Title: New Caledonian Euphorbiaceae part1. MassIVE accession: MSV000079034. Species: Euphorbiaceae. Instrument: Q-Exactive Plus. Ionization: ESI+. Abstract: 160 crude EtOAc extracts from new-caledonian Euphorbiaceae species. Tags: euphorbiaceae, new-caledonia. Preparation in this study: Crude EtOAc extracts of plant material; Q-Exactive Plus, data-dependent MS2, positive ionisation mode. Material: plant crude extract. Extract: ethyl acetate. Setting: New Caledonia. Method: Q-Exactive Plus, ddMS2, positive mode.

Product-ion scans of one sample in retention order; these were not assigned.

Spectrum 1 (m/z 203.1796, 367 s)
# m/z,abundance
67.055,0.09
69.071,0.07
81.070,0.37
84.960,0.14
93.070,0.17
95.086,0.67
105.070,0.24
107.086,0.41
109.101,0.59
119.086,0.26
121.101,0.15
123.117,0.12
133.101,0.29
147.117,0.67
148.120,0.05
161.132,0.23
175.148,0.12
203.179,1.00

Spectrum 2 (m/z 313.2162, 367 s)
# m/z,abundance
81.070,0.25
85.065,0.39
95.086,0.30
107.086,0.36
145.101,0.29
157.101,0.49
159.117,0.28
183.117,0.25
195.117,0.34
211.148,0.45
218.868,0.28
225.164,0.39
237.162,0.21
251.179,0.43
253.158,0.23
253.195,0.23
295.205,1.00
313.214,0.42

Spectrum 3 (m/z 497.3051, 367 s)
# m/z,abundance
95.086,0.05
119.086,0.05
121.102,0.05
171.080,0.09
185.096,0.13
185.133,0.07
198.104,0.25
199.112,0.07
201.127,0.06
209.133,0.06
211.112,0.05
211.148,0.08
213.127,1.00
214.131,0.10
227.142,0.07
239.143,0.13
479.295,0.35
480.298,0.09

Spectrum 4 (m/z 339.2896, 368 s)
# m/z,abundance
55.055,0.46
57.034,0.42
57.071,0.38
67.055,0.37
69.071,1.00
71.086,0.24
79.055,0.17
81.070,0.59
83.086,0.83
93.070,0.27
95.086,0.70
97.102,0.58
107.086,0.19
109.101,0.35
111.117,0.15
121.101,0.36
135.117,0.28
191.001,0.21

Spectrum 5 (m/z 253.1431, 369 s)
# m/z,abundance
57.070,1.00
58.074,0.02
67.055,0.08
69.070,0.02
81.070,0.04
83.086,0.02
85.029,0.08
95.086,0.04
109.101,0.17
127.039,0.07
127.112,0.74
128.115,0.05
155.974,0.02
169.122,0.30
170.125,0.03
211.132,0.24
235.132,0.06
253.143,0.17

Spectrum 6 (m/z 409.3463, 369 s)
# m/z,abundance
69.070,0.42
81.070,0.74
93.070,0.35
95.086,1.00
107.086,0.48
109.101,0.69
119.086,0.42
121.101,0.64
123.117,0.40
135.117,0.53
137.132,0.56
145.101,0.39
147.117,0.35
149.132,0.36
159.116,0.34
161.132,0.39
175.148,0.35
201.164,0.44

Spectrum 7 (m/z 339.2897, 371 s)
# m/z,abundance
55.055,0.44
57.034,0.39
57.071,0.46
67.055,0.46
69.071,1.00
71.086,0.27
81.070,0.65
83.086,0.84
93.070,0.25
95.086,0.77
97.102,0.58
107.086,0.24
109.102,0.40
111.117,0.16
121.101,0.38
123.117,0.15
135.117,0.29
149.133,0.15

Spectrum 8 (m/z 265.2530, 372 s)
# m/z,abundance
55.055,0.38
57.071,0.39
67.055,0.65
69.070,1.00
71.086,0.27
79.055,0.25
81.070,0.97
83.086,0.94
93.070,0.39
95.086,0.97
97.065,0.32
97.102,0.77
107.086,0.43
109.101,0.65
111.117,0.25
121.101,0.88
135.117,0.68
149.133,0.30

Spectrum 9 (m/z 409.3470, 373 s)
# m/z,abundance
69.070,0.39
81.070,0.78
95.086,1.00
105.070,0.33
107.086,0.49
109.101,0.63
119.086,0.39
121.101,0.62
123.117,0.38
133.101,0.37
135.117,0.57
137.132,0.39
145.101,0.31
147.117,0.44
159.116,0.44
161.132,0.38
175.148,0.32
191.179,0.31

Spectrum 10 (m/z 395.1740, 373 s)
# m/z,abundance
57.071,0.04
69.070,0.04
81.070,0.03
95.086,0.04
98.097,1.00
99.100,0.03
109.101,0.03
159.116,0.03
167.036,0.03
170.994,0.03
174.990,0.03
182.154,0.17
185.010,0.08
189.005,0.16
191.001,0.06
203.021,0.04
311.117,0.50
312.120,0.05

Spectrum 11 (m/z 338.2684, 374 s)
# m/z,abundance
55.055,0.33
57.034,0.26
57.071,0.27
67.055,0.68
69.070,0.79
81.070,0.89
83.086,0.55
93.070,0.29
95.086,1.00
97.101,0.41
107.086,0.28
109.101,0.53
121.101,0.49
139.111,0.27
174.989,0.29
189.005,0.35
296.258,0.86
310.273,0.26

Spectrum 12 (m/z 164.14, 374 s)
# m/z,abundance
64.050,0.03
72.938,0.12
81.070,0.02
90.948,0.05
93.070,0.01
95.086,0.01
100.025,0.02
107.085,0.02
113.964,0.48
118.036,0.01
119.086,0.01
121.101,0.01
131.974,0.14
135.044,0.03
140.984,0.02
145.028,0.01
147.044,0.03
164.143,1.00

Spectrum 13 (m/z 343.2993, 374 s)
# m/z,abundance
81.070,0.60
85.065,0.26
95.086,1.00
107.086,0.38
109.101,0.77
121.101,0.50
123.117,0.45
133.101,0.24
135.117,0.42
137.132,0.47
147.117,0.23
149.132,0.38
161.132,0.25
163.148,0.26
173.132,0.22
189.163,0.22
283.262,0.38
325.287,0.29

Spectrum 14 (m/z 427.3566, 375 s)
# m/z,abundance
67.055,0.19
69.070,0.38
81.070,0.83
83.086,0.17
93.070,0.21
95.086,1.00
107.086,0.32
109.101,0.43
119.086,0.24
121.101,0.28
123.117,0.33
133.101,0.25
135.117,0.26
137.132,0.85
145.101,0.17
147.116,0.19
149.132,0.16
159.117,0.22

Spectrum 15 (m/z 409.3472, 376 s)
# m/z,abundance
69.034,0.26
69.070,0.41
81.070,0.87
95.086,1.00
107.086,0.33
109.101,0.50
119.086,0.23
121.101,0.35
123.117,0.39
133.101,0.22
135.117,0.28
137.132,0.84
145.101,0.22
147.117,0.22
149.132,0.21
159.117,0.25
161.132,0.26
201.164,0.24

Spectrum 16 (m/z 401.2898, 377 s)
# m/z,abundance
57.071,1.00
64.043,0.12
67.055,0.22
69.034,0.09
69.070,0.24
71.086,0.92
81.070,0.42
83.086,0.37
85.102,0.61
95.086,0.66
97.029,0.73
97.102,0.18
99.044,0.22
109.029,0.10
109.101,0.41
123.117,0.17
127.039,0.16
283.263,0.47

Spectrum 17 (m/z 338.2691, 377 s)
# m/z,abundance
57.071,0.17
60.045,0.11
63.995,0.19
67.055,0.22
69.070,0.19
71.086,0.16
81.070,0.31
83.086,0.16
95.086,0.43
97.101,0.12
107.086,0.12
109.101,0.17
121.102,0.13
140.107,0.11
261.222,0.14
278.248,0.27
296.258,1.00
297.262,0.11

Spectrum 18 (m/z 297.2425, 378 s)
# m/z,abundance
55.055,0.13
57.071,0.24
67.055,0.35
69.070,0.25
71.086,0.43
81.070,0.52
83.086,0.21
93.070,0.12
95.086,0.56
97.102,0.23
99.081,0.14
107.086,0.14
109.101,0.33
121.101,0.14
125.096,0.15
135.117,0.15
169.159,0.26
183.138,1.00

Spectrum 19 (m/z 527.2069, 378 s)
# m/z,abundance
64.055,0.06
103.055,0.07
131.049,1.00
132.053,0.05
165.018,0.07
183.029,0.06
231.065,0.07
241.049,0.05
259.060,0.40
260.063,0.04
269.081,0.09
277.070,0.48
278.073,0.04
283.060,0.05
291.065,0.11
293.081,0.10
363.122,0.06
395.128,0.04

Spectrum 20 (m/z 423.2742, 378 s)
# m/z,abundance
67.055,0.55
69.034,0.33
69.070,0.44
81.034,0.36
81.070,0.89
93.070,0.63
95.086,1.00
105.070,0.40
107.086,0.57
109.101,0.53
119.086,0.45
121.101,0.62
133.101,0.50
135.117,0.55
145.101,0.36
147.117,0.44
159.117,0.38
161.132,0.37

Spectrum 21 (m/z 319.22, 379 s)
# m/z,abundance
82.936,0.02
95.086,0.05
135.117,0.03
153.992,0.02
155.000,0.02
180.980,0.02
182.995,0.09
192.979,0.10
210.990,1.00
211.994,0.09
229.000,0.04
234.006,0.10
319.224,0.20

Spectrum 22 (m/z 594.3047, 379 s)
# m/z,abundance
57.070,0.02
81.070,0.04
95.086,0.04
114.092,0.10
119.086,0.02
121.101,0.02
145.026,1.00
445.255,0.21
446.257,0.04
450.200,0.02
463.266,0.07
594.301,0.10

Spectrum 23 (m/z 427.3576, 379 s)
# m/z,abundance
57.071,0.13
63.897,0.16
69.071,0.36
81.070,0.83
93.070,0.13
95.086,1.00
107.086,0.26
109.101,0.42
119.086,0.14
121.101,0.29
123.117,0.32
133.101,0.20
135.117,0.22
137.133,0.96
145.101,0.13
147.117,0.15
149.133,0.18
161.132,0.14

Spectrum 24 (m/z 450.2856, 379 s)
# m/z,abundance
64.014,0.08
67.055,0.26
81.070,0.40
93.070,0.12
95.086,0.39
107.086,0.13
109.101,0.26
119.086,0.07
121.101,0.14
123.117,0.12
131.086,0.07
133.101,0.07
135.117,0.11
145.101,0.07
149.133,0.09
261.222,0.10
432.275,0.12
450.285,1.00

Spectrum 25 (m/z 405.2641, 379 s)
# m/z,abundance
67.055,0.58
69.034,0.44
69.070,0.43
81.070,0.93
93.070,0.72
95.086,1.00
105.070,0.52
107.086,0.57
109.102,0.48
119.086,0.68
121.101,0.52
131.086,0.59
133.101,0.68
135.117,0.46
145.101,0.59
147.117,0.48
159.117,0.53
173.133,0.47

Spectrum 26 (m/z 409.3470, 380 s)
# m/z,abundance
69.071,0.40
81.070,0.85
95.086,1.00
107.086,0.48
109.102,0.60
119.086,0.37
121.102,0.54
123.117,0.46
133.101,0.35
135.117,0.45
137.133,0.67
145.101,0.42
147.117,0.34
161.133,0.41
175.148,0.35
191.179,0.42
201.164,0.41
205.159,0.33

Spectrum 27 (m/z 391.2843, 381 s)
# m/z,abundance
57.071,0.15
69.070,0.08
71.086,0.14
81.070,0.16
95.086,0.15
107.086,0.08
109.101,0.11
119.086,0.07
121.101,0.10
133.101,0.06
135.117,0.09
137.132,0.06
145.101,0.10
147.117,0.06
149.023,1.00
185.132,0.06
187.148,0.14
201.164,0.09

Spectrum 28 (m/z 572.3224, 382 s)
# m/z,abundance
67.055,0.34
69.071,0.15
81.070,0.32
93.070,0.33
95.086,0.39
107.050,0.17
107.086,0.40
109.101,0.56
121.101,0.17
133.101,0.15
146.060,0.34
214.123,0.35
228.138,0.38
283.263,0.17
392.257,0.44
410.268,0.33
554.310,0.39
572.318,1.00

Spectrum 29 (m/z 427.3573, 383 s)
# m/z,abundance
67.055,0.18
69.071,0.51
81.070,0.76
83.086,0.21
95.086,1.00
105.070,0.20
107.086,0.39
109.101,0.42
119.086,0.18
121.101,0.40
123.117,0.30
133.101,0.29
135.117,0.32
137.132,0.80
147.117,0.18
149.132,0.25
159.117,0.19
427.359,0.24

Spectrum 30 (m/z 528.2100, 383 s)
# m/z,abundance
103.055,0.08
131.049,1.00
132.053,0.14
165.018,0.08
183.029,0.06
217.050,0.04
231.065,0.08
241.049,0.04
249.075,0.04
259.060,0.36
260.063,0.09
269.081,0.08
277.070,0.44
278.074,0.10
283.060,0.04
291.065,0.08
293.081,0.10
363.123,0.05

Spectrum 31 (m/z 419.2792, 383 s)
# m/z,abundance
55.055,0.11
57.070,0.09
67.055,0.39
69.070,0.25
71.086,0.10
81.070,0.53
93.070,0.12
95.049,0.29
95.086,0.55
107.086,0.20
109.101,0.32
119.086,0.14
121.101,0.21
123.044,1.00
123.117,0.10
133.101,0.12
135.117,0.10
419.275,0.22

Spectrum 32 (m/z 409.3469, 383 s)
# m/z,abundance
69.070,0.46
81.070,0.77
95.086,1.00
107.086,0.50
109.101,0.55
119.086,0.32
121.101,0.59
123.117,0.38
135.117,0.53
137.132,0.61
145.101,0.43
147.117,0.34
159.117,0.34
161.132,0.35
191.179,0.39
201.164,0.35
205.159,0.57
219.174,0.49

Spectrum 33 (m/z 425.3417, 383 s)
# m/z,abundance
64.041,0.40
69.070,0.38
81.070,0.67
95.086,1.00
105.070,0.43
107.086,0.40
109.101,0.45
119.086,0.45
121.101,0.56
123.117,0.37
133.101,0.44
135.117,0.41
147.116,0.46
149.132,0.38
159.117,0.33
161.132,0.72
175.148,0.40
189.163,0.38

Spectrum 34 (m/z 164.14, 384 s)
# m/z,abundance
72.938,0.14
81.070,0.01
90.948,0.06
95.049,0.01
100.025,0.02
107.086,0.03
113.964,0.56
119.086,0.01
121.101,0.01
131.974,0.18
135.044,0.02
147.044,0.03
154.990,0.01
164.143,1.00

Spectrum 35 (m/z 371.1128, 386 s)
# m/z,abundance
72.081,0.09
79.055,0.15
81.070,0.12
95.086,0.09
106.086,0.06
107.049,0.74
109.101,0.07
123.117,0.07
124.052,0.09
161.059,0.11
167.070,0.84
192.078,0.09
217.049,1.00
218.053,0.08
268.264,0.15
283.263,0.09
293.080,0.09
299.091,0.16

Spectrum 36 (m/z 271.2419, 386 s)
# m/z,abundance
81.070,0.30
95.086,0.51
107.086,0.23
109.101,0.46
119.086,0.18
121.101,0.23
123.117,0.18
133.101,0.18
135.117,0.28
147.117,0.25
149.132,0.32
161.132,0.43
163.148,0.28
175.148,0.40
189.163,0.21
201.164,0.23
215.179,0.26
271.242,1.00

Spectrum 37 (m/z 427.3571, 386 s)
# m/z,abundance
57.071,0.17
64.041,0.18
67.055,0.17
69.071,0.46
81.070,0.85
83.086,0.29
93.070,0.21
95.086,1.00
97.029,0.26
97.102,0.19
107.086,0.26
109.101,0.48
121.101,0.38
123.117,0.34
133.101,0.16
135.117,0.31
137.132,0.84
149.132,0.25

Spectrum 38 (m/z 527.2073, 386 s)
# m/z,abundance
103.055,0.07
131.049,1.00
132.052,0.07
165.018,0.07
183.029,0.05
217.050,0.05
231.065,0.10
241.050,0.06
249.076,0.06
259.060,0.40
269.081,0.18
277.070,0.40
283.061,0.14
293.082,0.05
319.097,0.06
345.111,0.07
363.123,0.16
381.133,0.05

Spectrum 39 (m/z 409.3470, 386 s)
# m/z,abundance
69.071,0.46
81.070,0.81
95.086,1.00
107.086,0.49
109.101,0.56
121.101,0.52
123.117,0.33
133.101,0.39
135.117,0.48
137.133,0.57
145.101,0.39
159.117,0.38
161.132,0.40
189.164,0.37
191.179,0.34
201.164,0.44
205.159,0.35
409.347,0.34

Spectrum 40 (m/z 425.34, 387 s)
# m/z,abundance
81.070,0.58
95.086,0.91
107.086,0.69
109.102,0.72
119.086,0.60
121.101,0.77
123.117,0.48
133.101,0.45
135.081,0.81
135.117,1.00
147.117,0.42
161.132,0.46
175.148,0.52
189.164,0.41
191.179,0.64
203.143,0.53
217.159,0.48
425.342,0.81

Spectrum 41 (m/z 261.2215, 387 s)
# m/z,abundance
67.055,0.64
69.071,0.36
79.055,0.57
81.070,0.96
93.070,0.95
95.086,0.84
107.086,0.78
109.102,0.51
121.101,1.00
133.101,0.39
135.117,0.95
145.101,0.38
147.117,0.38
149.133,0.59
161.133,0.38
163.148,0.45
243.211,0.86
261.221,0.95

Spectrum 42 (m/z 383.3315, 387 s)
# m/z,abundance
81.070,0.67
93.070,0.32
95.086,1.00
105.070,0.30
107.086,0.48
109.101,0.57
119.086,0.43
121.101,0.52
123.117,0.31
133.101,0.32
135.117,0.49
137.133,0.42
147.117,0.41
149.132,0.44
159.117,0.25
161.133,0.36
175.148,0.27
191.179,0.30

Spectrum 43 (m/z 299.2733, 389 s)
# m/z,abundance
81.070,0.42
95.086,1.00
107.086,0.40
109.101,1.00
119.086,0.34
121.101,0.45
123.117,0.38
133.101,0.30
135.117,0.34
147.117,0.38
149.132,0.28
161.132,0.52
175.148,0.37
189.164,0.51
191.179,0.43
203.179,0.38
217.195,0.29
299.273,0.86

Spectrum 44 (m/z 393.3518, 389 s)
# m/z,abundance
69.070,0.30
81.070,0.66
95.086,1.00
107.086,0.49
109.101,0.59
121.101,0.47
123.117,0.42
133.101,0.33
135.117,0.36
137.132,0.38
147.117,0.32
149.132,0.34
161.132,0.28
175.148,0.31
187.148,0.37
201.163,0.28
269.226,0.32
393.352,0.66

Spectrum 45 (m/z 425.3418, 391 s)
# m/z,abundance
69.070,0.59
81.070,0.69
83.086,0.39
93.070,0.37
95.086,1.00
105.070,0.37
107.086,0.75
109.101,0.78
119.086,0.47
121.101,0.81
123.117,0.34
133.101,0.52
135.117,0.71
147.117,0.65
149.133,0.48
159.116,0.39
161.132,0.70
191.179,0.45

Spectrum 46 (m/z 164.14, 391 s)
# m/z,abundance
72.938,0.15
90.948,0.07
93.070,0.01
99.948,0.01
100.025,0.01
107.086,0.02
113.964,0.60
121.101,0.01
131.974,0.18
133.954,0.02
135.044,0.02
147.044,0.02
164.143,1.00

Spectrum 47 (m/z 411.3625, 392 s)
# m/z,abundance
69.070,0.21
81.070,0.75
93.070,0.13
95.086,1.00
107.086,0.24
109.101,0.39
119.086,0.17
121.101,0.23
123.117,0.25
133.101,0.18
135.117,0.21
137.132,0.76
145.101,0.12
147.117,0.13
149.132,0.12
159.117,0.13
161.133,0.15
187.148,0.14

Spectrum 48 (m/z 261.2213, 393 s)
# m/z,abundance
67.055,0.51
79.055,0.55
81.070,0.73
93.070,1.00
95.086,0.65
107.086,0.84
109.101,0.30
119.086,0.22
121.101,0.93
133.101,0.26
135.117,0.73
145.101,0.24
147.117,0.24
149.132,0.63
161.132,0.26
163.148,0.49
243.211,0.49
261.221,0.62

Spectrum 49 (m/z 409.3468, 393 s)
# m/z,abundance
69.070,0.42
81.070,0.77
95.086,1.00
107.086,0.51
109.101,0.59
119.086,0.40
121.101,0.67
133.101,0.39
135.117,0.55
137.132,0.51
145.101,0.45
147.117,0.38
159.117,0.40
161.132,0.47
187.148,0.39
191.179,0.38
201.164,0.55
205.158,0.40

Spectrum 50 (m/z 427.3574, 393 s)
# m/z,abundance
69.070,0.36
81.070,0.77
83.086,0.14
95.086,1.00
107.086,0.22
109.101,0.41
119.086,0.14
121.101,0.26
123.117,0.32
133.101,0.19
135.117,0.24
137.132,0.88
145.101,0.13
147.117,0.14
149.132,0.20
161.132,0.16
324.326,0.18
371.112,0.27

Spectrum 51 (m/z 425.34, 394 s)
# m/z,abundance
81.070,0.19
95.086,0.32
107.086,0.19
109.102,0.27
119.086,0.15
121.101,0.20
123.117,0.14
133.101,0.19
135.117,0.24
147.117,0.19
149.132,0.17
159.117,0.15
161.133,0.19
173.133,0.13
191.180,0.19
203.143,1.00
407.331,0.13
425.342,0.24

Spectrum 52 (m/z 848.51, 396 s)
# m/z,abundance
69.034,0.04
294.131,0.12
322.164,0.10
429.174,0.03
493.253,0.21
494.256,0.08
511.264,0.15
519.290,0.11
520.297,0.03
521.283,0.61
522.286,0.22
539.293,0.17
540.298,0.06
591.229,0.08
648.384,0.09
720.404,0.45
721.408,0.33
848.508,1.00

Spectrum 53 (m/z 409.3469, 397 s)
# m/z,abundance
69.070,0.36
81.070,0.70
95.086,1.00
105.070,0.34
107.086,0.54
109.101,0.59
121.101,0.51
123.117,0.36
133.101,0.40
135.117,0.56
137.132,0.54
145.101,0.49
147.117,0.35
149.132,0.37
159.117,0.35
161.132,0.52
191.179,0.34
201.164,0.43

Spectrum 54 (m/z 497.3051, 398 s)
# m/z,abundance
95.086,0.53
107.086,0.55
109.101,0.44
119.086,0.35
121.101,0.44
145.065,0.41
173.096,0.36
185.096,0.43
185.133,0.74
201.127,0.47
211.112,0.47
211.148,0.84
213.127,1.00
227.143,0.36
239.143,0.88
271.169,0.80
469.311,0.70
497.298,0.57

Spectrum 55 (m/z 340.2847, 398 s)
# m/z,abundance
55.055,0.10
57.071,0.09
60.045,0.35
67.055,0.07
69.070,0.26
81.070,0.13
83.086,0.24
95.086,0.14
97.102,0.17
109.101,0.10
111.117,0.08
114.128,0.13
121.101,0.08
182.154,0.07
200.165,0.09
280.263,0.34
298.274,1.00
299.279,0.08

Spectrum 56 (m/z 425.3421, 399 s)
# m/z,abundance
63.923,0.27
69.071,0.42
81.070,0.50
89.060,1.00
95.086,0.78
107.086,0.38
109.101,0.59
121.101,0.42
123.117,0.26
133.086,0.35
133.101,0.30
135.117,0.35
137.132,0.32
147.117,0.34
149.133,0.26
161.133,0.30
175.148,0.28
189.164,0.27

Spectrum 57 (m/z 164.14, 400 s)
# m/z,abundance
72.938,0.15
81.070,0.01
90.948,0.07
93.070,0.01
100.025,0.02
107.086,0.03
113.964,0.60
121.102,0.01
131.974,0.18
135.104,0.01
140.985,0.01
154.990,0.01
164.143,1.00

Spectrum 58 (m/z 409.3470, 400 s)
# m/z,abundance
69.070,0.66
81.070,0.75
95.086,1.00
107.086,0.51
109.101,0.63
119.086,0.41
121.101,0.59
123.117,0.39
133.101,0.40
135.117,0.47
137.133,0.47
145.102,0.34
147.117,0.37
149.133,0.33
159.117,0.38
161.133,0.40
189.164,0.56
201.164,0.31

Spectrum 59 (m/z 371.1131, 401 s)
# m/z,abundance
79.055,0.15
81.070,0.04
107.049,0.75
124.052,0.09
125.060,0.06
152.047,0.04
161.060,0.13
167.070,0.91
168.074,0.04
217.050,1.00
218.053,0.07
279.065,0.06
293.081,0.09
299.091,0.17
307.059,0.04
311.295,0.06
325.106,0.04
353.103,0.04

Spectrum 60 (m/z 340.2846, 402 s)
# m/z,abundance
55.055,0.45
57.034,0.24
57.071,0.36
60.045,0.91
67.055,0.34
69.070,1.00
81.070,0.58
83.086,0.82
95.086,0.71
97.102,0.64
107.086,0.19
109.101,0.37
121.101,0.27
135.117,0.21
142.159,0.31
280.263,0.35
298.274,0.68
340.284,0.26

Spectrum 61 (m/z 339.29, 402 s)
# m/z,abundance
55.055,0.45
57.034,0.30
57.071,0.39
60.045,0.49
67.055,0.40
69.070,1.00
71.086,0.20
81.070,0.59
83.086,0.83
93.070,0.22
95.086,0.66
97.102,0.57
107.086,0.20
109.101,0.41
121.101,0.30
135.117,0.25
280.264,0.19
298.274,0.38

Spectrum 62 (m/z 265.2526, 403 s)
# m/z,abundance
55.055,0.39
57.071,0.41
67.055,0.61
69.070,0.99
71.086,0.25
81.070,0.87
83.086,1.00
93.070,0.39
95.086,1.00
97.065,0.27
97.102,0.70
107.086,0.38
109.101,0.56
111.117,0.28
121.101,0.98
135.117,0.77
149.132,0.29
265.252,0.26

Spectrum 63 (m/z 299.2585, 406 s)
# m/z,abundance
55.055,0.36
57.071,0.67
67.055,0.44
69.071,0.79
71.086,0.63
81.070,0.85
83.086,0.86
93.070,0.24
95.086,1.00
97.102,0.67
107.086,0.29
109.101,0.55
119.086,0.27
123.117,0.30
133.101,0.28
147.117,0.28
161.132,0.33
280.264,0.69

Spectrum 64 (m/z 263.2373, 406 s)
# m/z,abundance
57.071,0.22
67.055,0.63
69.071,0.21
81.070,1.00
83.086,0.20
93.070,0.26
95.086,1.00
107.086,0.25
109.102,0.68
119.086,0.23
121.101,0.28
123.117,0.31
133.101,0.31
135.117,0.19
147.117,0.24
161.133,0.19
245.227,0.35
263.237,0.31

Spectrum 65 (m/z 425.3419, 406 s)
# m/z,abundance
69.071,0.47
81.070,1.00
83.086,0.27
93.070,0.36
95.086,0.60
107.086,0.56
109.102,0.47
119.086,0.29
121.101,0.69
133.101,0.52
135.117,0.46
147.117,0.35
159.117,0.32
161.133,0.28
175.148,0.35
187.148,0.31
201.164,0.30
295.242,0.33

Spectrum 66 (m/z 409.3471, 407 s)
# m/z,abundance
69.071,0.45
81.070,0.80
89.060,0.31
95.086,1.00
107.086,0.44
109.102,0.56
119.086,0.34
121.101,0.49
123.117,0.40
133.101,0.34
135.117,0.46
137.133,0.58
145.101,0.36
149.132,0.34
159.117,0.30
161.132,0.30
187.148,0.29
201.164,0.37

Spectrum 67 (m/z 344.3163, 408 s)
# m/z,abundance
57.071,0.04
63.966,0.02
70.066,0.13
71.086,0.03
88.076,0.63
95.086,0.02
106.087,1.00
283.263,0.19
284.267,0.02
326.305,0.04

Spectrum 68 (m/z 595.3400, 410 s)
# m/z,abundance
81.071,0.02
114.092,0.02
309.100,0.03
465.266,0.02
480.218,0.19
481.222,0.03
494.231,0.04
495.241,0.28
496.247,0.21
497.254,0.03
511.272,0.62
512.275,0.13
513.254,0.08
529.283,1.00
530.286,0.19
531.299,0.43
532.302,0.10
571.331,0.05

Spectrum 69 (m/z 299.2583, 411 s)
# m/z,abundance
55.055,0.29
57.071,0.92
63.959,0.25
63.963,0.60
67.055,0.59
69.071,0.77
71.086,1.00
81.070,0.95
83.086,0.60
93.070,0.27
95.086,0.93
97.102,0.57
107.086,0.37
109.101,0.59
119.086,0.27
121.101,0.27
123.117,0.33
161.133,0.31

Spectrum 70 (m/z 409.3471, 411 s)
# m/z,abundance
69.071,0.49
81.070,0.82
93.070,0.31
95.086,1.00
105.070,0.32
107.086,0.51
109.102,0.63
119.086,0.33
121.101,0.54
123.117,0.32
133.101,0.38
135.117,0.50
137.133,0.44
145.101,0.34
149.133,0.35
159.117,0.38
161.133,0.52
201.164,0.34

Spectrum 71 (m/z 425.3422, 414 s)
# m/z,abundance
69.071,0.47
81.070,0.66
93.070,0.43
95.086,1.00
107.086,0.78
109.102,0.82
119.086,0.41
121.065,0.41
121.102,0.98
123.117,0.52
133.101,0.57
135.117,0.74
147.117,0.43
149.096,0.45
149.133,0.47
161.133,0.53
203.143,0.41
425.343,0.48

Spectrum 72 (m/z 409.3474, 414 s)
# m/z,abundance
69.071,0.38
81.070,0.74
93.070,0.19
95.086,1.00
105.070,0.19
107.086,0.28
109.102,0.43
119.086,0.19
121.101,0.27
123.117,0.31
133.101,0.23
135.117,0.26
137.133,0.74
145.101,0.19
147.117,0.19
149.133,0.19
159.117,0.20
161.133,0.19

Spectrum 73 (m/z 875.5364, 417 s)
# m/z,abundance
322.163,0.11
340.172,0.03
350.195,0.03
449.262,0.03
467.275,0.03
521.284,0.40
522.289,0.06
539.295,0.15
540.300,0.02
549.315,0.27
550.319,0.05
567.325,0.06
648.384,0.08
666.394,0.02
676.416,0.05
748.436,0.42
749.439,0.10
875.535,1.00

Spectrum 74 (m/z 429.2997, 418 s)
# m/z,abundance
69.071,0.07
81.071,0.14
93.070,0.06
95.050,0.14
95.086,0.17
107.086,0.09
109.102,0.15
121.101,0.10
123.044,1.00
123.117,0.14
135.117,0.08
137.133,0.06
147.117,0.07
149.133,0.17
161.133,0.06
163.148,0.14
271.242,0.09
311.294,0.09
